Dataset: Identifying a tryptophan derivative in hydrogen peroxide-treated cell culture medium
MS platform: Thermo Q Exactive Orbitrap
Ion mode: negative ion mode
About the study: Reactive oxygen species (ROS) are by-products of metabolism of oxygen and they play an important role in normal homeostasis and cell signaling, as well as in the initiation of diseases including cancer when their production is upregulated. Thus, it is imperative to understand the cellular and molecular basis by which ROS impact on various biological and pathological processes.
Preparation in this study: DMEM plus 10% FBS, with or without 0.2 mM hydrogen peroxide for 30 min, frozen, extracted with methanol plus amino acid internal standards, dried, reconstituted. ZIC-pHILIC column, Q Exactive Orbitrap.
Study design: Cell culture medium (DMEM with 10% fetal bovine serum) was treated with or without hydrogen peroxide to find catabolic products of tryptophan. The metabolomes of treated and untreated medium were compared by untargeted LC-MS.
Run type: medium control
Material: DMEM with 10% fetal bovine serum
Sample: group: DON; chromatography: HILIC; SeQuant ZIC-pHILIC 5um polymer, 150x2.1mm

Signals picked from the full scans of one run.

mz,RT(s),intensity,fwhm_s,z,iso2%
252.950,1503,2.3e4,9,-,-
178.933,1504,4.0e4,14,-,-
226.936,1504,3.2e4,13,-,-
244.947,1504,2.3e4,13,-,-
378.874,1504,1.7e4,5,-,-
101.002,1506,1.2e5,6,-,-
134.985,1506,1.0e5,25,-,-
146.985,1506,9.9e4,14,-,-
212.958,1506,7.6e4,15,-,-
94.963,1506,4.8e4,17,-,-
98.966,1506,4.4e4,28,-,-
91.005,1506,3.2e4,13,-,-
142.962,1507,2.2e4,19,-,-
140.965,1508,1.4e5,29,-,-
178.975,1508,5.5e4,29,-,-
194.952,1508,5.4e4,25,-,-
94.963,1509,4.6e4,18,-,-
80.964,1512,6.0e4,234,-,-
442.853,1515,1.9e4,16,-,-
503.825,1515,1.7e4,16,-,-
95.985,1519,1.6e4,11,-,-
116.928,1522,5.2e4,25,-,-
100.966,1522,2.4e4,14,-,-
174.954,1522,1.7e4,28,-,-
98.966,1523,3.3e4,6,-,-
247.912,1523,1.6e4,14,-,-
118.008,1524,6.4e4,55,-,-
93.018,1524,6.3e4,18,-,-
95.985,1524,4.2e4,6,-,-
194.905,1524,3.3e4,21,-,-
173.957,1524,3.2e4,29,-,-
254.919,1524,2.8e4,17,-,-
235.953,1524,2.5e4,17,-,-
232.925,1524,2.3e4,18,-,-
91.006,1524,1.7e4,11,-,-
310.878,1527,7.2e4,13,-,-
350.870,1527,4.7e4,13,-,-
154.946,1527,4.6e4,32,-,-
416.842,1527,3.1e4,17,-,-
344.854,1529,2.4e4,8,-,-
410.825,1529,1.7e4,10,-,-
244.906,1530,1.4e5,13,-,-
96.984,1530,2.6e4,38,-,-
262.904,1530,2.5e4,59,-,-
288.896,1530,2.3e4,13,-,-
432.816,1530,2.2e4,8,-,-
278.882,1530,1.9e4,11,-,-
178.933,1531,8.5e4,17,-,-
326.852,1531,6.2e4,10,-,-
366.844,1531,3.0e4,10,-,-
91.039,1533,1.4e5,13,-,-
448.791,1533,2.4e4,9,-,-
196.931,1533,2.0e4,20,-,-
260.880,1534,1.2e5,17,-,-
98.966,1534,3.6e4,11,-,-
91.005,1534,3.1e4,38,-,-
304.870,1534,3.0e4,20,-,-
278.878,1534,1.8e4,19,-,-
200.941,1536,8.7e4,39,-,-
342.826,1536,6.3e4,20,-,-
94.963,1536,4.3e4,24,-,-
156.951,1536,3.1e4,41,-,-
382.819,1536,2.5e4,11,-,-
404.826,1536,2.1e4,16,-,-
464.764,1536,1.6e4,13,-,-
94.997,1537,4.5e4,23,-,-
98.966,1540,3.4e4,9,-,-
160.986,1540,2.5e4,18,-,-
216.931,1540,1.7e4,46,-,-
116.982,1541,7.9e4,13,-,-
116.936,1541,4.5e4,6,-,-
91.037,1541,2.8e4,9,-,-
276.854,1543,1.4e5,28,-,-
156.939,1543,1.4e5,32,-,-
358.800,1543,7.0e4,28,-,-
93.018,1543,6.6e4,18,-,-
117.954,1543,4.2e4,28,-,-
194.907,1543,3.7e4,16,-,-
414.766,1543,2.8e4,21,-,-
360.798,1543,2.7e4,24,-,-
150.959,1543,2.4e4,28,-,-
480.738,1543,2.0e4,28,-,-
244.932,1543,1.6e4,34,-,-
150.946,1543,1.6e4,28,-,-
254.863,1544,6.8e4,31,-,-
420.800,1544,4.0e4,27,-,-
374.774,1544,4.0e4,18,-,-
278.852,1544,2.9e4,31,-,-
107.035,1544,2.5e4,11,-,-
294.826,1544,2.4e4,20,-,-
158.936,1544,2.1e4,27,-,-
322.842,1544,1.7e4,31,-,-
300.860,1544,1.7e4,18,-,-
260.906,1546,1.5e5,18,1,-
336.818,1546,1.3e5,18,1,29
292.828,1546,8.5e4,18,-,-
298.862,1546,8.1e4,18,-,-
141.973,1546,8.1e4,21,-,-
320.844,1546,7.9e4,28,-,-
156.913,1546,6.3e4,17,-,-
94.963,1546,4.5e4,9,-,-
436.774,1546,4.4e4,18,-,-
177.931,1546,4.1e4,14,-,-
202.917,1546,3.2e4,28,-,-
398.818,1546,3.1e4,18,-,-
91.005,1546,2.9e4,11,-,-
216.915,1546,2.8e4,27,-,-
238.885,1546,2.7e4,29,-,-
115.974,1546,2.0e4,20,-,-
458.757,1546,1.9e4,21,-,-
100.964,1546,1.8e4,21,-,-
496.712,1546,1.8e4,21,-,-
183.965,1546,1.7e4,27,-,-
134.915,1547,9.6e4,31,-,-
194.949,1547,4.8e4,29,-,-
210.926,1547,3.8e4,38,-,-
190.882,1547,2.5e4,22,-,-
174.914,1547,2.1e4,28,-,-
157.939,1547,1.6e4,31,-,-
116.981,1548,8.2e4,21,-,-
282.888,1548,4.0e4,32,-,-
98.966,1548,3.6e4,6,-,-
232.905,1548,2.7e4,21,-,-
336.809,1548,1.8e4,31,-,-
74.967,1550,4.8e4,22,-,-
194.907,1550,3.4e4,11,-,-
160.985,1550,3.4e4,22,-,-
96.988,1550,1.8e4,12,-,-
116.936,1551,5.5e4,6,-,-
160.912,1551,2.2e4,7,-,-
98.966,1553,3.5e4,21,-,-
96.984,1554,2.9e4,5,-,-
91.039,1555,1.4e5,17,-,-
161.944,1557,1.9e4,36,-,-
281.249,1558,1.8e4,30,-,-
398.792,1559,2.0e4,36,-,-
286.047,1561,6.5e4,32,1,-
162.939,1561,3.1e4,42,-,-
283.264,1561,2.9e4,29,1,-
320.835,1562,1.8e4,22,-,-
174.908,1566,2.1e4,28,-,-
238.889,1568,5.3e4,28,-,-
326.852,1569,3.6e4,21,-,-
101.980,1569,2.6e4,37,-,-
270.893,1569,1.8e4,30,-,-
244.906,1570,7.1e4,24,-,-
94.963,1570,4.4e4,35,-,-
310.878,1573,3.6e4,25,-,-
278.882,1573,2.0e4,33,-,-
344.854,1573,1.8e4,25,-,-
83.024,1577,6.1e4,12,-,-
118.008,1579,7.3e4,169,-,-
106.040,1580,1.4e5,12,1,-
107.035,1580,2.7e4,8,-,-
91.029,1580,2.0e4,60,-,-
114.935,1582,8.4e4,14,-,-
94.996,1582,4.9e4,54,-,-
92.024,1582,4.6e4,70,-,-
93.018,1584,6.7e4,24,-,-
92.024,1586,4.6e4,40,-,-
95.985,1586,3.9e4,18,-,-
194.939,1586,2.5e4,19,-,-
194.952,1587,4.6e4,28,-,-
174.954,1589,3.3e4,46,-,-
94.997,1590,4.0e4,33,-,-
91.005,1591,2.7e4,55,-,-
194.939,1591,2.5e4,7,-,-
334.897,1595,1.7e4,65,-,-
194.952,1601,4.4e4,11,-,-
194.939,1601,2.4e4,8,-,-
95.985,1601,2.0e4,37,-,-
206.949,1601,1.8e4,186,-,-
91.039,1606,1.3e5,29,-,-
194.939,1606,2.1e4,6,-,-
114.935,1608,8.8e4,22,-,-
174.954,1622,3.3e4,29,-,-
93.018,1627,6.4e4,8,-,-
98.966,1627,4.3e4,37,-,-
91.037,1627,2.6e4,12,-,-
194.952,1630,4.5e4,44,-,-
114.935,1632,8.1e4,28,-,-
93.018,1637,5.8e4,8,-,-
114.936,1638,7.5e4,14,-,-
114.935,1648,7.1e4,18,-,-
95.008,1648,1.7e4,103,-,-
98.966,1650,4.0e4,65,-,-
91.039,1659,1.4e5,15,-,-
93.018,1670,6.2e4,11,-,-
174.954,1672,3.1e4,39,-,-
93.018,1683,6.0e4,18,-,-
94.997,1684,4.2e4,43,-,-
114.936,1686,6.8e4,53,-,-
83.024,1693,7.1e4,145,-,-
93.018,1694,6.1e4,11,-,-
91.039,1701,1.5e5,107,-,-
114.936,1701,6.6e4,15,-,-
174.954,1701,3.8e4,28,-,-
107.035,1702,3.2e4,21,-,-
122.035,1702,2.3e4,22,-,-
91.029,1702,2.3e4,29,-,-
132.056,1702,2.0e4,25,-,-
136.051,1702,1.7e4,22,-,-
148.051,1702,1.6e4,25,-,-
92.024,1704,4.6e4,91,-,-
93.018,1706,6.5e4,15,-,-
98.966,1706,3.8e4,8,-,-
174.954,1706,3.6e4,68,-,-
91.005,1708,2.9e4,94,-,-
194.952,1709,5.0e4,75,-,-
91.037,1710,2.9e4,53,-,-
281.249,1716,1.9e4,32,-,-
93.018,1721,6.7e4,7,-,-
114.935,1724,7.9e4,28,-,-
93.018,1727,6.8e4,11,-,-
114.935,1730,7.7e4,21,-,-
93.018,1735,7.8e4,24,-,-
114.936,1756,6.2e4,15,-,-
98.966,1758,4.2e4,49,-,-
93.018,1762,6.8e4,19,-,-
83.024,1765,7.5e4,45,-,-
114.936,1765,5.9e4,25,-,-
94.997,1766,3.2e4,6,-,-
93.018,1781,6.2e4,7,-,-
114.936,1784,6.3e4,28,-,-
98.966,1792,4.2e4,28,-,-
